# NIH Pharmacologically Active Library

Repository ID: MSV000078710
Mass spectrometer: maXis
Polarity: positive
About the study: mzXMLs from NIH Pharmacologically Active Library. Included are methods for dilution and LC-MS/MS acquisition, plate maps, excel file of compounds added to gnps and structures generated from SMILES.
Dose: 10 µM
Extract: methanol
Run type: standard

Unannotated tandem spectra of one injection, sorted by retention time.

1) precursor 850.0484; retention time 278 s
above 40% of base peak: m/z 807.9982
10-40%: m/z 809.0099,675.9783,674.6983,655.9738,619.2722,575.3700,534.9904,488.2426,450.8416,408.9926,359.9664,319.9621,261.1497,245.9396,236.9521,153.9896,87.0559

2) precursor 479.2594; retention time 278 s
above 40% of base peak: m/z 250.1782
10-40%: m/z 266.1539,252.1522,252.1287,251.1820,251.1263,224.0843,211.1236,73.0256
below 10%: m/z 392.0848,287.9731,253.1075,249.9164,201.9653,192.9935,142.9475,133.0338,129.9732

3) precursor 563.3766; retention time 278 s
above 40% of base peak: m/z 563.3748
10-40%: m/z 559.7282,517.0155,505.3565,448.3012,424.8450,377.1593,362.1068,350.9645,345.2090,339.2884,330.1816,320.9918,295.1915,284.1659,282.2768,251.1287,177.0940

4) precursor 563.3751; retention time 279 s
above 40% of base peak: m/z 563.3734
below 10%: m/z 526.8961,506.7757,388.2674,349.2365,337.1252,335.1511,333.1792,313.0963,304.0589,292.9695,278.0792,275.1200,217.2637,217.1053,186.1295,185.0097,148.8297

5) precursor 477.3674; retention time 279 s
above 40% of base peak: m/z 250.1772
10-40%: m/z 319.8909,289.0109,265.0268,251.1807,251.1261,250.0737,247.9036,226.8936,224.8566,210.1269,207.1344,184.1390,164.9895,139.9296,121.1014,116.9844,75.0791

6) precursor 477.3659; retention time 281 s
above 40% of base peak: m/z 251.1833,250.1774
10-40%: m/z 474.3187,363.2210,360.2533,342.1170,299.1300,294.9247,286.8595,253.0789,250.1114,247.1364,246.8830,214.1447,178.9767,177.1442,163.1158,114.0410

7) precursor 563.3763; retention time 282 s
above 40% of base peak: m/z 563.3753
below 10%: m/z 551.3547,546.9426,540.7001,510.8612,439.2618,435.2332,398.9521,395.2558,390.6830,381.0150,346.3822,328.9820,288.8959,285.1464,268.0747,188.7727,185.1208

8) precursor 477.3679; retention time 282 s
above 40% of base peak: m/z 251.1865,250.1760
10-40%: m/z 453.1985,409.1979,375.9003,365.1848,326.1435,301.9836,285.1901,281.0776,268.8508,251.1261,225.1432,225.0656,202.1011,171.0025,166.0163,107.0155

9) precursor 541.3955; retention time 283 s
above 40% of base peak: m/z 395.4799
10-40%: m/z 450.2125,437.4661,433.9478,386.4619,358.9705,341.6721,249.0050,193.1347,171.1094,168.9890,166.0241,154.1181,145.0733,129.9869,128.8955,116.0799,49.9902

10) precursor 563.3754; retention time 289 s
above 40% of base peak: m/z 563.3806,561.3569,362.2681
10-40%: m/z 554.9641,452.7328,430.1867,387.8403,386.4657,360.9339,305.9047,293.0140,285.1869,264.2014,228.1186,200.0748,175.8197,133.9836,102.0910

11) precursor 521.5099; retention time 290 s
above 40% of base peak: m/z 502.9481,454.9376,414.7121,376.9470,370.8357,354.8569,339.9378,334.8526,327.8568,325.2816,324.8977,259.9291,250.1715,230.9288,213.0018,188.9943,145.0462,96.8999

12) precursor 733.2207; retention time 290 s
above 40% of base peak: m/z 422.1391,383.1206,366.1016,365.1159,334.0899,333.0970,323.1119,294.0558,266.0830,244.0534,236.0562,232.0990,211.0534,186.0593,160.0430,154.0307,114.0361,107.0479

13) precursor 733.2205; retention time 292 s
above 40% of base peak: m/z 423.1566,409.1457,366.7765,365.1203,338.0938,283.0766,275.0442,213.0703,202.1125,201.0634,186.0629,183.0615,172.0348,164.0726,161.0433,160.0453,154.0390,125.0315

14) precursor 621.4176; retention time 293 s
above 40% of base peak: m/z 621.4152
10-40%: m/z 155.1501
below 10%: m/z 558.1238,488.9642,436.0143,409.9593,406.3967,386.1996,343.0566,332.8561,315.2307,292.8062,282.8858,277.8636,246.9176,237.0388,158.9613,135.9861

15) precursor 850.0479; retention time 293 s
above 40% of base peak: m/z 807.9990
10-40%: m/z 811.0151,809.9896,809.0090,695.0164,640.8283,590.6808,543.9586,523.9720,451.9568,450.2799,439.0659,399.0119,361.1002,353.0595,315.1105,294.9249,247.0146

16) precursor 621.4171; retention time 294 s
above 40% of base peak: m/z 621.4169
below 10%: m/z 553.8534,490.5852,489.7436,460.3833,403.0135,395.7547,382.3606,332.9178,331.1951,330.1637,324.9945,315.1035,313.1775,287.0722,264.1949,150.0390,116.8402

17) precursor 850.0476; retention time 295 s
above 40% of base peak: m/z 807.9996
10-40%: m/z 808.9940,751.9164,694.0251,676.9855,629.9919,573.7716,321.0847,319.9347,217.1406,174.0009
below 10%: m/z 818.4175,810.0067,581.0366,562.7744,484.7485,315.1154,187.9724

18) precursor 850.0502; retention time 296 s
above 40% of base peak: m/z 808.0046
10-40%: m/z 810.0121,809.1365,808.9994,751.0215,675.9781,472.9589,410.9754,400.2532,348.9863,337.9517,303.9132,265.0155,234.8560,230.9318,188.8438,158.9688,55.0294

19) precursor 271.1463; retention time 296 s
above 40% of base peak: m/z 159.0195,147.1122
10-40%: m/z 254.0394,251.0631,219.1277,213.1296,184.1013,182.2131,177.0225,174.9841,174.8972,168.0845,138.9614,111.0849,104.9767,96.0476,95.0488,71.0374

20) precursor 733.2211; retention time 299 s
above 40% of base peak: m/z 351.1009,160.0429
10-40%: m/z 383.1208,337.1219,333.0868,292.1016,257.0599,229.0623,224.0899,213.0701,211.0565,183.0397,172.0410,161.0442,137.0316,114.0395
below 10%: m/z 125.0372,107.0495

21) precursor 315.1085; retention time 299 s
above 40% of base peak: m/z 315.1047,157.0624,149.0313,143.0499,123.0873
10-40%: m/z 268.2019,260.0542,251.8616,250.0990,215.1216,183.8448,145.0397,141.0029,135.1125,96.9175

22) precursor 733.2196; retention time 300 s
above 40% of base peak: m/z 160.0434
10-40%: m/z 383.1161,351.1014,333.0886,257.0540,229.0672,213.0705,211.0515,183.0386,165.0317,164.0737,161.0471,137.0331,114.0364
below 10%: m/z 353.1013,352.1064,337.1157,162.0424

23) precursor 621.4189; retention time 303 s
above 40% of base peak: m/z 621.4193,619.4049
10-40%: m/z 591.2710,579.4543,548.7735,480.8300,444.1433,430.1246,337.8748,323.2315,319.8518,312.9257,300.9435,288.9331,287.1834,231.9733,165.0893,122.0187

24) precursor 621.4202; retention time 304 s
above 40% of base peak: m/z 619.4048
10-40%: m/z 621.4197,542.8873,539.1284,449.1492,398.2334,397.1261,395.1653,382.2831,369.0598,360.8396,304.9692,276.9125,237.0421,215.1277,207.1290,145.9665,114.0901

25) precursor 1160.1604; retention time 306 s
above 40% of base peak: m/z 239.1667
10-40%: m/z 977.9501,977.2593,946.0426,945.0267,797.6159,721.1895,646.7170,608.1400,600.7952,375.8005,315.1638,241.0763,240.1576,239.2135,237.1953,111.0409,108.0910

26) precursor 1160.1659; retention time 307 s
above 40% of base peak: m/z 239.1586
10-40%: m/z 945.0176,943.9667,799.3867,798.8240,763.8718,655.0131,515.8397,315.1529,285.1061,242.1806,240.1598,240.0851,239.0809,207.0658,150.9985,134.0988,115.1212

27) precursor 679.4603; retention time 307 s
above 40% of base peak: m/z 679.4563
10-40%: m/z 371.1768,330.8257,235.9797
below 10%: m/z 637.3766,623.2261,546.8264,484.7396,476.7581,462.9019,456.1014,438.1822,408.0353,404.2249,394.0697,332.8851,327.9288,216.9500

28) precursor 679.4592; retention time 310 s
above 40% of base peak: m/z 679.4600
below 10%: m/z 677.3587,628.7838,603.0900,558.3734,475.0478,419.0930,391.2422,368.9372,368.8761,315.8106,301.0266,285.0089,226.9478,216.9504,212.9583,207.1146,207.0544

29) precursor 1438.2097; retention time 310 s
above 40% of base peak: m/z 945.0258,943.9729,517.2020
10-40%: m/z 1168.4348,1137.8596,1029.5250,944.9743,918.0922,866.7275,770.8300,536.2008,535.2282,467.2071,397.6615,264.2208,161.0206,129.9914,107.9834

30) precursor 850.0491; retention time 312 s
above 40% of base peak: m/z 437.1934
10-40%: m/z 809.0089,808.0008,438.1942
below 10%: m/z 801.9832,655.9732,593.5771,547.7950,454.9588,439.1843,436.9333,431.8891,360.3632,255.8253,203.0530,184.9719,175.9887,155.9867

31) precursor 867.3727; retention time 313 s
above 40% of base peak: m/z 453.1660
10-40%: m/z 455.1734,454.1726
below 10%: m/z 787.2451,693.1238,676.0798,530.9933,456.1787,456.1726,453.0506,437.1929,377.7164,338.9698,334.0410,304.9691,174.0849,132.9788,90.9766

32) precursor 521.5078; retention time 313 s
above 40% of base peak: m/z 474.2282,437.1866,302.8699
10-40%: m/z 513.4560,486.2616,404.4893,395.4816,333.9283,333.0705,312.7410,309.2067,258.1993,249.1024,244.0986,236.8980,234.0181,118.9516,111.0451

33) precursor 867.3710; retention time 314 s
above 40% of base peak: m/z 453.1663
10-40%: m/z 456.1585,455.1672,454.1716
below 10%: m/z 458.5619,440.6607,437.1921,432.3486,374.9040,361.8459,346.9051,345.0578,286.7352,280.3176,266.7113,154.0935,129.0876,122.9660

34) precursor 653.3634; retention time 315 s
above 40% of base peak: m/z 437.1954
10-40%: m/z 438.1996,360.2122,236.1665
below 10%: m/z 607.2960,582.8806,555.9775,435.8235,432.0382,428.2983,380.1923,370.0468,361.2253,316.9754,289.9255,250.8205,238.1434,226.9179

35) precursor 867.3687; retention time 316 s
above 40% of base peak: m/z 454.1721,453.1708
10-40%: m/z 731.7781,673.7217,575.1935,547.2267,533.0129,521.0966,511.2798,498.9699,491.0304,456.1800,438.2030,407.1071,393.9117,357.2678,328.9171,290.2778

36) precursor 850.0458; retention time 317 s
above 40% of base peak: m/z 809.0005,807.9890,675.9804,563.9643
10-40%: m/z 807.9012,688.7554,656.9811,612.7720,543.9913,541.7469,437.1685,434.0842,380.8561,379.9633,319.9374,274.9750,203.0474,158.9664

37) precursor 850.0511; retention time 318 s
above 40% of base peak: m/z 807.9885,675.9651
10-40%: m/z 809.0126,807.0306,787.4577,655.8392,643.7545,619.6941,602.6602,527.1024,471.9514,451.9332,437.1936,357.1366,319.9305,217.9804,160.0549,95.0496

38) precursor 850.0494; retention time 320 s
above 40% of base peak: m/z 808.9907,807.9997
10-40%: m/z 681.1243,675.9868,661.3549,655.9712,629.7271,624.6480,563.9672,563.0057,543.9736,486.2658,439.1910,431.9718,389.9872,385.7539,359.9325,226.9567

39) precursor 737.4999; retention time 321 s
above 40% of base peak: m/z 737.5010
10-40%: m/z 703.0674,648.4283,593.3297,570.6108,551.0419,546.1472,533.1968,497.7792,496.3992,385.2224,318.8453,307.7489,303.0222,270.9075,264.9167,247.0709,241.1441

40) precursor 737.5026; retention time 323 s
above 40% of base peak: m/z 737.5013
10-40%: m/z 388.3029,267.9543,261.0887
below 10%: m/z 715.0181,584.0389,529.7601,481.1139,418.1725,388.9974,361.0322,359.1023,307.1905,245.8118,201.1206,199.0654,167.0000,158.9663

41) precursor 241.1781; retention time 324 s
above 40% of base peak: m/z 198.1340,171.1047,119.9216,101.9521,98.9758
10-40%: m/z 237.0785,189.0817,184.1147,184.0391,170.0953,168.0885,156.0848,151.0523,150.9667,136.9253,130.9962,115.0336,50.9104

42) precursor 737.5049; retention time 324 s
above 40% of base peak: m/z 663.9725,633.0372,517.3638,512.8332,502.4166,475.8761,437.1973,426.2038,385.0854,355.1228,344.1151,324.8364,209.9309,175.0867,174.9392,155.0311,131.0008,124.9669

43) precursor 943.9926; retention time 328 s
above 40% of base peak: m/z 943.9940
10-40%: m/z 808.8058,801.6333,793.7411,773.9103,733.7336,680.6773,672.6010,657.2204,623.3501,569.9024,550.2803,527.1977,452.7199,437.1916,415.2674,373.9696,356.1927

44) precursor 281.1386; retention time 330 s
above 40% of base peak: m/z 195.8993,193.9126,186.9369,170.1033,167.1441,167.0129,145.9279,133.0660
10-40%: m/z 151.0793,149.0241,134.0642,107.0876
below 10%: m/z 134.8697

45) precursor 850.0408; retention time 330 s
above 40% of base peak: m/z 808.0039,437.1960
10-40%: m/z 810.0179,808.9953,684.6141,676.9907,676.0048,655.9485,595.6396,583.9763,460.1697,451.9539,438.1931,421.0386,319.9409,247.9320,224.9075,175.9872

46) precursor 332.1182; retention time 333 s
above 40% of base peak: m/z 156.0142,154.0162
10-40%: m/z 279.0757,276.0519,269.1021,247.0444,235.0145,233.0476,213.0820,212.0770,203.0415,196.0745,185.0936,178.9981,156.0811,128.0291,124.0497,119.1339

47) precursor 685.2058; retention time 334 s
above 40% of base peak: m/z 355.0982,354.0983
10-40%: m/z 417.0703,373.1273,357.0967,356.0992,353.1529,341.0726,339.0958,301.0300,300.0294,298.0341,295.1301,107.9751
below 10%: m/z 372.1158,364.9607,175.9963,67.9286

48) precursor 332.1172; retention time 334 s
above 40% of base peak: m/z 276.0551,213.0827,154.0182
10-40%: m/z 304.1320,278.0526,276.2007,274.0582,242.9773,231.0416,229.0544,216.0422,212.0726,211.9487,179.0754,156.0173,134.9483,123.0454,95.0515

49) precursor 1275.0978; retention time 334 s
above 40% of base peak: m/z 943.9833,354.1001
10-40%: m/z 889.3141,883.8620,843.0088,834.9208,768.0197,697.0170,589.1678,438.1888,357.1005,356.0909,355.1005,339.0687,333.8627,283.1269,261.1145,177.0146

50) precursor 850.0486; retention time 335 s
above 40% of base peak: m/z 808.0008
10-40%: m/z 809.1014,809.0139,749.0486,695.9665,638.3369,627.3371,543.9609,370.0543,342.9240,331.1481,328.9497,258.9673,182.1138,175.0078,172.0949,161.0282,99.0769

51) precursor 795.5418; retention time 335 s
above 40% of base peak: m/z 795.5456
10-40%: m/z 652.9316,565.9376,558.7777,523.9539,515.3653,514.9045,491.1761,439.2870,422.8661,409.9231,372.1476,363.1493,300.2087,285.1634,264.1140,211.0543,185.0450

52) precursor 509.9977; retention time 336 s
above 40% of base peak: m/z 201.1883
10-40%: m/z 466.3383,463.2918,422.7883,387.1664,377.9175,357.8889,343.1304,329.2024,315.1318,310.9133,283.1236,261.1917,258.9193,247.1053,242.0506,151.0279,97.1018

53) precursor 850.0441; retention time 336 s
above 40% of base peak: m/z 808.0004,675.9896
10-40%: m/z 830.3889,808.9862,764.8510,661.7641,618.3463,583.9782,583.8077,563.9496,437.1993,289.9523,254.9820,250.9116,250.1808,239.9617,161.1064,133.0912

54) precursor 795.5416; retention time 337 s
above 40% of base peak: m/z 795.5385
10-40%: m/z 765.3134,753.1117,674.8120,662.7783,662.4453,619.7477,617.4509,549.8882,541.0888,511.0591,482.7827,443.1790,415.8069,337.1800,272.1471,247.2210,224.9133

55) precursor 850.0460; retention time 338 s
above 40% of base peak: m/z 808.0034,437.2003
10-40%: m/z 796.0587,607.5111,524.0037,459.9390,452.9570,440.9862,407.2195,372.9003,358.8570,313.1879,299.9465,216.8092,212.9349,206.1931,158.1192,101.0599

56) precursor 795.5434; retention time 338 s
above 40% of base peak: m/z 795.5399
10-40%: m/z 777.8797,755.3199,673.1586,603.1970,538.1392,490.8936,471.1945,439.7833,437.1804,413.2257,384.0981,382.9600,346.1082,312.9907,311.1483,278.1091,187.0593

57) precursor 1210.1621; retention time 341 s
above 40% of base peak: m/z 289.1527
10-40%: m/z 960.3773,943.9728,876.6398,859.1263,441.1158,291.1417,290.1579,277.7474,251.7510,244.9325,233.0933,224.1707,211.1468,210.1964,177.0304,101.9000,51.0583

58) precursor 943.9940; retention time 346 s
above 40% of base peak: m/z 943.9966,631.1010,371.2572
10-40%: m/z 941.4374,895.0026,877.1583,723.7510,665.0090,635.1072,598.8593,527.1702,369.1969,349.2737,340.2349,330.1309,286.1219,147.0021,132.9879

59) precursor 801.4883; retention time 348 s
above 40% of base peak: m/z 801.4966
10-40%: m/z 645.4163,629.7570,618.4109,589.1774,543.0259,510.8973,472.9156,471.1437,409.9593,400.7671,309.9699,288.9061,266.9615,248.0009,188.9997,181.9177,120.0874

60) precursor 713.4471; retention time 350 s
above 40% of base peak: m/z 713.4435
10-40%: m/z 559.5688,483.9122,479.1779,440.8154,408.1906,407.1786,397.8999,394.1649,389.0840,331.1736,278.9132,250.1842,221.1359,199.0992,180.0330,140.1041,140.0805

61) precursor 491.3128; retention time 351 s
above 40% of base peak: m/z 257.1519
10-40%: m/z 448.2130,380.2598,380.2258,371.2268,369.0977,281.1632,275.1637,272.7747,271.1173,258.1550,255.1539,233.0842,223.1232,215.1393,205.1144,134.0021,133.0706

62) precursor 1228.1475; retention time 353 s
above 40% of base peak: m/z 307.1430
10-40%: m/z 943.9822,308.1455
below 10%: m/z 748.9012,738.2585,691.4685,628.9630,607.9430,587.0488,487.7942,422.2073,408.1880,325.1515,320.9134,318.1668,300.8331,237.8208,113.9815

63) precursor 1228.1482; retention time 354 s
above 40% of base peak: m/z 307.1430
10-40%: m/z 943.9985,308.1494
below 10%: m/z 964.9971,902.0254,800.1865,723.3448,672.1371,593.0828,425.9126,396.8523,325.1509,309.1454,307.1872,220.8932,213.8975,195.0563,133.9837

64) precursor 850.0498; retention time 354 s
above 40% of base peak: m/z 808.0007
10-40%: m/z 809.0090,758.0690,683.2247,675.9859,608.0170,559.9830,529.1422,485.7263,448.8875,433.0564,413.2625,361.9064,349.9774,330.3482,283.7335,245.9416,155.9893

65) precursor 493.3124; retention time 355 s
above 40% of base peak: m/z 493.3150
10-40%: m/z 442.1912,439.2872,421.2185,381.1903,373.2236,360.0234,275.0576,242.9588,233.0752,222.9301,222.2234,158.9739,143.0595,128.9452,125.0271,121.0994,111.0409

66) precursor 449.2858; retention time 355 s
above 40% of base peak: m/z 449.2868
10-40%: m/z 447.2866,419.1746,377.7242,366.1290,355.2621,337.1548,326.1618,309.0843,292.7791,291.0313,285.1635,281.2581,219.9949,212.8799,176.8003,111.0514
below 10%: m/z 257.0557

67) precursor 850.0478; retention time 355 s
above 40% of base peak: m/z 807.9937
10-40%: m/z 797.3853,694.9800,652.7539,595.2806,565.4171,552.0097,545.9568,542.3401,514.9680,499.0108,461.6655,422.2485,410.9838,359.9516,319.9335,236.9562,130.0550

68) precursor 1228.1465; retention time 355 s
above 40% of base peak: m/z 308.1500,307.1459
10-40%: m/z 1097.0509,1024.8942,989.1727,944.9714,943.9939,869.7772,844.7494,765.9971,664.7531,519.7440,353.1457,311.1522,304.2293,253.1648,193.1181,107.9677

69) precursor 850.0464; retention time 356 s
above 40% of base peak: m/z 808.0057
10-40%: m/z 808.9974,807.7374,723.6448,675.9916,663.5120,646.2918,636.9904,597.9495,501.7395,458.8049,384.8986,351.1252,348.9543,339.9453,309.9632,215.1043,133.9814

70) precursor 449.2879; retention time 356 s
above 40% of base peak: m/z 449.2842,387.1588,250.9498
10-40%: m/z 438.1909,338.0471,331.2352,324.2130,316.0159,295.8282,292.9835,272.1934,250.2063,216.0102,197.0880,197.0153,193.2454,179.0010,68.0271

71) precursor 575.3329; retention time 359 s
above 40% of base peak: m/z 300.1631,299.1625
10-40%: m/z 419.7654,363.1909,301.1374,293.9448,277.1764,273.0805,263.1736,258.1001,252.1744,235.1541,232.1765,219.8531,187.0376,128.9067,121.1037,102.0668

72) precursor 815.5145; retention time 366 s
above 40% of base peak: m/z 815.5135
10-40%: m/z 813.5703,712.8375,542.7290,463.2358,400.0740,359.1964,357.1737,357.1286,340.0330,335.1147,326.9167,325.2097,220.9255,207.1259,200.1028,158.9637,135.1194

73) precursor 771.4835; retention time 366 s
above 40% of base peak: m/z 771.4851
10-40%: m/z 685.4212,463.2444,335.1293,218.0771,184.1742
below 10%: m/z 710.9841,645.3604,620.8879,619.2425,443.2125,438.7863,383.9577,304.9480,296.1497,228.9880,186.0860,170.0850

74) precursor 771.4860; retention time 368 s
above 40% of base peak: m/z 771.4835
10-40%: m/z 753.7241,731.3478,687.8572,574.3396,495.4136,448.9001,381.1228,347.1793,335.9899,313.2092,279.1824,244.8517,198.0390,184.1041,176.8928,174.1821,156.9452
